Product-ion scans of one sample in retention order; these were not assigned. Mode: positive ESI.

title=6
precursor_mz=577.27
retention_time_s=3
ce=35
m/z	intensity
200.63	999
481.04	651

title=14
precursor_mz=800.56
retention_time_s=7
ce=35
m/z	intensity
272.82	999

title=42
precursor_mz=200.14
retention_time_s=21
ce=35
m/z	intensity
137.28	999

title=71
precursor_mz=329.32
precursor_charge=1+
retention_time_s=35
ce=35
m/z	intensity
87.98	288
215.56	361
255.39	342
279.33	282
286.00	338
287.15	768
301.28	401
307.38	999
311.07	868
320.69	396

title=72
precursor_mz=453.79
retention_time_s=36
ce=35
m/z	intensity
363.95	999
379.94	148
381.56	44
390.14	438
408.89	180
425.06	226
435.86	292
437.25	119

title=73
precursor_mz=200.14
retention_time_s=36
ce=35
m/z	intensity
185.42	999

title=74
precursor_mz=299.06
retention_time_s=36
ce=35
m/z	intensity
150.39	234
205.58	141
228.05	67
245.47	90
255.27	103
257.11	234
271.19	139
281.10	999
284.78	115
290.47	79

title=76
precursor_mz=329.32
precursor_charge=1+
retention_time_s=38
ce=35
m/z	intensity
259.41	168
282.28	173
286.82	357
289.68	155
293.29	441
299.42	157
302.26	185
303.47	203
311.20	999
313.51	160

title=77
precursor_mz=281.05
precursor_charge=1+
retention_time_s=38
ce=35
m/z	intensity
249.16	68
265.11	999

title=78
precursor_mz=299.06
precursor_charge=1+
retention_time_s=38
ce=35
m/z	intensity
213.30	266
255.04	141
257.18	288
263.55	158
271.55	476
276.40	411
279.15	147
289.26	999
290.04	245
298.81	388

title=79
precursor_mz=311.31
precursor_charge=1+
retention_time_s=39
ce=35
m/z	intensity
97.19	270
99.09	999
115.15	237
128.88	435
129.50	296
143.46	294
171.24	280
227.18	639
266.98	227
293.84	218

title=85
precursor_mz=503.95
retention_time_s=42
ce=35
m/z	intensity
465.72	999

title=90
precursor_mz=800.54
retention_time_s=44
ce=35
m/z	intensity
247.01	999

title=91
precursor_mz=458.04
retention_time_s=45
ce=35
m/z	intensity
143.49	999

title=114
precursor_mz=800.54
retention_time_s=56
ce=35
m/z	intensity
325.05	999

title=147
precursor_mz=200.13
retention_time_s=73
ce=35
m/z	intensity
183.38	999

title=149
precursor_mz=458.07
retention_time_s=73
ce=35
m/z	intensity
420.26	999

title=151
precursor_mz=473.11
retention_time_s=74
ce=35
m/z	intensity
241.48	999

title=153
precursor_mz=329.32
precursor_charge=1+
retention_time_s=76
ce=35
m/z	intensity
177.04	999
252.30	334
311.28	371

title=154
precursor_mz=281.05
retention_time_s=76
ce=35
m/z	intensity
249.12	33
265.20	999
267.21	33

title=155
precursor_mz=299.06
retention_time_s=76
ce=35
m/z	intensity
281.67	999

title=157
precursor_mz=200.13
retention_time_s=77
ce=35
m/z	intensity
154.25	999

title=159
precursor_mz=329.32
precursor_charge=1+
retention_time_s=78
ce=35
m/z	intensity
189.23	761
311.27	999
329.17	865

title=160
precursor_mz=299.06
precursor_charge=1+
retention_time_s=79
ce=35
m/z	intensity
159.17	999
243.48	908
269.51	678
283.26	944

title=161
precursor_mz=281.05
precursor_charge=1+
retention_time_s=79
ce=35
m/z	intensity
249.18	66
265.09	999
266.08	44
267.00	33

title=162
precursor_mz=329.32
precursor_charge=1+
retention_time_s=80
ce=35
m/z	intensity
296.07	999

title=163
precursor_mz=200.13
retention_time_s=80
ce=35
m/z	intensity
98.95	999

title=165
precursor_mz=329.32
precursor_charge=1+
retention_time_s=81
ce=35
m/z	intensity
232.97	897
287.46	401
301.38	999
311.45	829

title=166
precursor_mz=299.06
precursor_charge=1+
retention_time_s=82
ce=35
m/z	intensity
271.34	999

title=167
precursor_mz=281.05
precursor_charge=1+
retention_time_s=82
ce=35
m/z	intensity
249.15	57
265.09	999
266.09	36
267.22	31

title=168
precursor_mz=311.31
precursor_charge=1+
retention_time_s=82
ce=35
m/z	intensity
99.18	999
115.11	149
127.02	433
133.18	114
199.35	124
213.37	139
215.17	131
217.05	115
269.38	120
286.87	338

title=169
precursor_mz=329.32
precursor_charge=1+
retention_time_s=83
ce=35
m/z	intensity
257.40	999

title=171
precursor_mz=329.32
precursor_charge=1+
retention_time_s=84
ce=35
m/z	intensity
300.24	130
311.29	999

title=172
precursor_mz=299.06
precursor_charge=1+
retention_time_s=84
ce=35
m/z	intensity
156.35	999
283.02	869

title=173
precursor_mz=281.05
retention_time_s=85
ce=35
m/z	intensity
249.18	58
265.10	999
266.25	36

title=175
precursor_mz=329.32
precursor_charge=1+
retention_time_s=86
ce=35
m/z	intensity
232.20	999

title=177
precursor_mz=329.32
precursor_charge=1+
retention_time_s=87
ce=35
m/z	intensity
134.94	391
311.41	999

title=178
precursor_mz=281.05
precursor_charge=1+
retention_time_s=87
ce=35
m/z	intensity
249.10	167
265.05	999

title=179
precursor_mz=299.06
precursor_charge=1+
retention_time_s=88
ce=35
m/z	intensity
270.40	999
283.24	312

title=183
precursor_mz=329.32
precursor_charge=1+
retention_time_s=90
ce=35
m/z	intensity
200.16	523
311.19	482
312.39	999
314.04	236
329.10	694

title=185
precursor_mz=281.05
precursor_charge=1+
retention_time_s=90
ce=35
m/z	intensity
238.70	31
249.15	42
265.21	999
266.42	61
267.13	74
281.44	42

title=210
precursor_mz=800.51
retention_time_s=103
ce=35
m/z	intensity
686.73	999

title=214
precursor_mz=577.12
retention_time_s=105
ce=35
m/z	intensity
224.04	999

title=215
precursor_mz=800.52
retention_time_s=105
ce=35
m/z	intensity
485.03	999
534.18	197

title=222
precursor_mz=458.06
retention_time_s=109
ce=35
m/z	intensity
301.61	999

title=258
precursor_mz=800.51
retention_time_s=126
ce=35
m/z	intensity
396.13	999

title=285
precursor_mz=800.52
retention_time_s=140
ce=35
m/z	intensity
688.23	999

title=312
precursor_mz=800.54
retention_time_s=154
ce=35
m/z	intensity
473.50	999

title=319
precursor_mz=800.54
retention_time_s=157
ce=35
m/z	intensity
595.15	999

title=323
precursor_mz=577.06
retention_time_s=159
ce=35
m/z	intensity
442.20	999

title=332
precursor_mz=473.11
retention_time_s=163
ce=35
m/z	intensity
467.82	999

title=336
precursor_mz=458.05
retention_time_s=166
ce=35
m/z	intensity
365.91	999

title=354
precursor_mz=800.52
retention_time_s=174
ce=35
m/z	intensity
693.07	999

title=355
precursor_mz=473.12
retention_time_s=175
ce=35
m/z	intensity
157.28	999

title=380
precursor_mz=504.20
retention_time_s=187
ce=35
m/z	intensity
272.84	999

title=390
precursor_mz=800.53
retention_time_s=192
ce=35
m/z	intensity
556.26	999

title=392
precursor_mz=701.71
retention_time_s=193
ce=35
m/z	intensity
294.66	999

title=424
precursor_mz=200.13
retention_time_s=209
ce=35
m/z	intensity
95.23	999

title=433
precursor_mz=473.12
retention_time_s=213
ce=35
m/z	intensity
232.85	999

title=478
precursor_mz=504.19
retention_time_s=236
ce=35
m/z	intensity
333.44	999

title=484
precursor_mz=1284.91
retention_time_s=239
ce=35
m/z	intensity
663.42	999

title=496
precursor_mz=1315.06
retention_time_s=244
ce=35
m/z	intensity
407.62	999

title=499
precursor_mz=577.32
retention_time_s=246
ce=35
m/z	intensity
359.29	999

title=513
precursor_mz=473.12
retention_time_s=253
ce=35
m/z	intensity
462.11	999

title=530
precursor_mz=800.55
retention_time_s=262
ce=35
m/z	intensity
416.02	999

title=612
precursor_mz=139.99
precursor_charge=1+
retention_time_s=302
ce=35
m/z	intensity
95.94	129
97.07	177
97.93	999
98.93	829
118.20	118
119.21	126
120.17	83
121.09	145
121.97	107
123.00	83

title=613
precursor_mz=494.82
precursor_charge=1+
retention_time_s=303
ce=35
m/z	intensity
448.93	133
453.85	999
463.29	104
470.92	118
471.60	212
473.87	70
476.19	185
476.88	102
477.74	80
485.46	208

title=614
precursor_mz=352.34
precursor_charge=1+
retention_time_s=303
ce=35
m/z	intensity
261.27	39
307.13	41
311.58	189
312.31	999
329.54	409
330.29	691
335.19	94

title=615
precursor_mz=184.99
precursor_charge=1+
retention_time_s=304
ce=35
m/z	intensity
127.01	72
138.98	100
140.20	71
140.96	614
143.06	132
143.93	999
157.07	104
161.84	70
167.10	526
168.12	189

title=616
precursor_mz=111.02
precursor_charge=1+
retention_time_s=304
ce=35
m/z	intensity
66.93	129
69.03	133
82.92	151
89.87	390
90.54	999
93.09	39
99.26	819
101.92	119

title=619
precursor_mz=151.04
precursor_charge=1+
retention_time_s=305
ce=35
m/z	intensity
109.94	999
127.96	89

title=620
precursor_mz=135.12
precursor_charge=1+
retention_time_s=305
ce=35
m/z	intensity
62.96	271
73.01	153
89.09	67
107.06	44
117.03	999

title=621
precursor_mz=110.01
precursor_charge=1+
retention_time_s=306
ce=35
m/z	intensity
65.99	580
68.99	76
81.91	366
89.42	999
98.40	537

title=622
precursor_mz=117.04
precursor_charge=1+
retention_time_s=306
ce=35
m/z	intensity
62.92	48
70.99	667
73.04	68
75.05	366
88.93	174
98.96	999
100.06	78

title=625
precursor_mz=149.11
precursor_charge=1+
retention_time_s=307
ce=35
m/z	intensity
131.21	999

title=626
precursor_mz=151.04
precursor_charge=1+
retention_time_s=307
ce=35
m/z	intensity
109.94	999
127.98	68
132.06	35
133.05	35

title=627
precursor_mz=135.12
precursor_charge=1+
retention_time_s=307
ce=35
m/z	intensity
62.97	184
72.99	106
89.12	35
117.03	999

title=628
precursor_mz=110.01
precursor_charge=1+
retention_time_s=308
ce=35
m/z	intensity
65.91	784
68.95	130
81.91	563
89.48	999
98.37	540

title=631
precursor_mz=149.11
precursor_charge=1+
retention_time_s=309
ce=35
m/z	intensity
131.20	999

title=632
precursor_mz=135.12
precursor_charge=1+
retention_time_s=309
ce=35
m/z	intensity
62.91	187
72.97	111
117.04	999

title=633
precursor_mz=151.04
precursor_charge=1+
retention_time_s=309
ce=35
m/z	intensity
109.95	999
127.95	91
132.03	79
133.14	63

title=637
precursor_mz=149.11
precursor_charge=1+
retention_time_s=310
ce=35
m/z	intensity
131.08	999

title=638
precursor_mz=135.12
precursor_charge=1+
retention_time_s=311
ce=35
m/z	intensity
62.95	201
73.07	107
117.04	999

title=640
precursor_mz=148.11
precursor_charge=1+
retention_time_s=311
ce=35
m/z	intensity
130.08	999
131.05	929

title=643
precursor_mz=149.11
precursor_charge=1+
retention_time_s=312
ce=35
m/z	intensity
131.08	999

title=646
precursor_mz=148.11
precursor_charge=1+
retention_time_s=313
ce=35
m/z	intensity
85.14	31
130.08	999
131.08	922

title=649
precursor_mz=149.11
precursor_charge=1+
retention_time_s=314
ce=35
m/z	intensity
131.14	999

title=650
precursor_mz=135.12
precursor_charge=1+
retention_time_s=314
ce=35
m/z	intensity
63.00	283
73.02	170
117.02	999

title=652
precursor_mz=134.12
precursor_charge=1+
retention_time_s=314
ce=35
m/z	intensity
61.93	343
62.95	112
72.02	78
73.02	177
116.07	999
116.99	309

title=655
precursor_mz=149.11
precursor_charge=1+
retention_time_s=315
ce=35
m/z	intensity
131.10	999

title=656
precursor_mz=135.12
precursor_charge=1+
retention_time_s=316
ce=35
m/z	intensity
62.94	346
73.02	205
117.01	999

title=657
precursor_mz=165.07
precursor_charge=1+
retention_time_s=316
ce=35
m/z	intensity
103.00	999

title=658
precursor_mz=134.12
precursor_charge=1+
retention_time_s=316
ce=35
m/z	intensity
61.99	395
62.97	143
72.01	91
73.00	230
116.09	999
117.07	314

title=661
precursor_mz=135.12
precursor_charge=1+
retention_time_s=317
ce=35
m/z	intensity
62.97	433
72.99	253
117.02	999

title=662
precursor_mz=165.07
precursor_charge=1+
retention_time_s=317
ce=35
m/z	intensity
102.97	999

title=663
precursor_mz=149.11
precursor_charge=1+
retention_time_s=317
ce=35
m/z	intensity
131.08	999

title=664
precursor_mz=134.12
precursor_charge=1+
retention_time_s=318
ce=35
m/z	intensity
61.98	506
62.96	172
72.01	111
73.03	274
116.03	999
117.04	383

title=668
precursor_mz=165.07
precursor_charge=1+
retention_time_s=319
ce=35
m/z	intensity
103.02	999

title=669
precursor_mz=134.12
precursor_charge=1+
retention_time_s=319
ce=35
m/z	intensity
61.98	501
62.93	171
72.01	104
73.01	305
116.08	999
117.06	306

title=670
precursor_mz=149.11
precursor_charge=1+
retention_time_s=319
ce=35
m/z	intensity
131.06	999

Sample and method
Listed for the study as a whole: Medicago truncatula, blank sample
Instrument: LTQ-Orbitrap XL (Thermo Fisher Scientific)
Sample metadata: cultivar: Jemalong A17; treatment: 15N-labeled; tissue: shoot; organism: Medicago truncatula
Data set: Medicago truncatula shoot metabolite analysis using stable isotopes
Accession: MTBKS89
